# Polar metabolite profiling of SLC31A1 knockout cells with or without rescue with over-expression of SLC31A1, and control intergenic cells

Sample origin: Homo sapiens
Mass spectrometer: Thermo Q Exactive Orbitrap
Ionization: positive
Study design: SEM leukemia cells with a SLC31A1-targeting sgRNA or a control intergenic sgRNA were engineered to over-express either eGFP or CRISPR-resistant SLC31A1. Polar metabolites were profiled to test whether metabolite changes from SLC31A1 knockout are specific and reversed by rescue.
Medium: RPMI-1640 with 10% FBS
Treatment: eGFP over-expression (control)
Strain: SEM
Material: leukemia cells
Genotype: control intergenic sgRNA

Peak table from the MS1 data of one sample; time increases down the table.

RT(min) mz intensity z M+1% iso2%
3.26 200.055 1.8e5 - - -
3.29 439.177 7.8e5 - - -
3.29 367.145 3.4e5 - - -
3.29 114.068 2.7e5 - - -
3.31 171.149 9.9e5 - - -
3.31 113.075 2.8e5 - - -
3.31 307.100 2.4e5 - - -
3.34 164.067 4.3e5 - - -
3.34 272.110 3.9e5 - - -
3.34 215.139 3.5e5 - - -
3.34 113.067 3.0e5 - - -
3.34 199.108 2.6e5 - - -
3.34 372.032 2.2e5 - - -
3.34 113.074 2.1e5 - - -
3.34 240.106 2.0e5 - - -
3.34 155.045 1.9e5 - - -
3.34 151.073 1.8e5 - - -
3.34 399.395 1.6e5 - - -
3.34 190.097 1.6e5 - - -
3.34 451.177 1.6e5 - - -
3.37 105.066 2.0e5 - - -
3.37 154.086 1.8e5 - - -
3.39 149.071 1.2e6 - - -
3.39 142.050 8.6e5 - - -
3.39 181.108 6.6e5 - - -
3.39 172.116 5.4e5 - - -
3.39 194.104 5.1e5 - - -
3.39 259.129 4.3e5 - - -
3.39 217.119 4.1e5 - - -
3.39 218.103 3.7e5 - - -
3.39 253.128 3.3e5 - - -
3.39 219.124 2.9e5 - - -
3.39 246.135 2.8e5 - - -
3.39 142.620 2.7e5 - - -
3.39 427.177 2.7e5 - - -
3.39 244.119 2.6e5 - - -
3.39 162.102 2.6e5 - - -
3.39 194.092 2.5e5 - - -
3.39 247.130 2.4e5 - - -
3.39 108.056 2.4e5 - - -
3.39 233.114 2.3e5 - - -
3.39 200.092 2.3e5 - - -
3.39 203.103 2.2e5 - - -
3.39 231.135 2.1e5 - - -
3.39 438.379 2.0e5 - - -
3.39 121.076 2.0e5 - - -
3.39 128.070 2.0e5 - - -
3.39 124.112 1.8e5 - - -
3.39 248.114 1.8e5 - - -
3.39 271.130 1.7e5 - - -
3.42 137.082 2.5e6 - - -
3.42 101.071 1.7e6 - - -
3.42 154.097 1.2e6 - - -
3.42 155.093 6.5e5 - - -
3.42 208.119 4.1e5 - - -
3.42 153.077 2.9e5 - - -
3.42 245.114 2.9e5 - - -
3.42 74.079 2.8e5 - - -
3.42 131.027 2.8e5 - - -
3.42 89.071 2.6e5 - - -
3.42 228.123 2.5e5 - - -
3.42 180.113 2.4e5 - - -
3.42 156.113 2.4e5 - - -
3.42 222.097 2.2e5 - - -
3.42 270.154 2.0e5 - - -
3.42 108.044 1.9e5 - - -
3.42 152.118 1.7e5 - - -
3.42 135.055 1.6e5 - - -
3.45 283.112 1.3e6 - - -
3.45 327.047 9.9e5 - - -
3.45 221.103 4.6e5 - - -
3.45 210.087 3.6e5 - - -
3.45 334.150 2.4e5 - - -
3.45 488.889 2.3e5 - - -
3.45 143.154 2.3e5 - - -
3.45 500.984 1.8e5 - - -
3.45 279.134 1.6e5 - - -
3.45 794.605 1.6e5 - - -
3.47 301.136 1.3e6 - - -
3.47 211.080 9.9e5 - - -
3.47 639.024 7.9e5 1 26 -
3.47 333.163 6.5e5 - - -
3.47 457.201 6.3e5 - - -
3.47 199.071 5.2e5 - - -
3.47 174.098 3.5e5 - - -
3.47 113.017 2.8e5 - - -
3.47 662.022 2.5e5 - - -
3.47 313.176 2.3e5 - - -
3.47 249.130 2.0e5 - - -
3.47 541.234 2.0e5 - - -
3.47 299.086 1.7e5 - - -
3.47 126.091 1.5e5 - - -
3.50 472.915 9.5e5 1 17 -
3.50 217.104 7.4e5 - - -
3.50 134.081 6.3e5 - - -
3.50 585.016 5.4e5 - - -
3.50 910.850 4.3e5 - - -
3.50 139.073 3.5e5 - - -
3.50 602.042 3.4e5 - - -
3.50 157.043 3.2e5 - - -
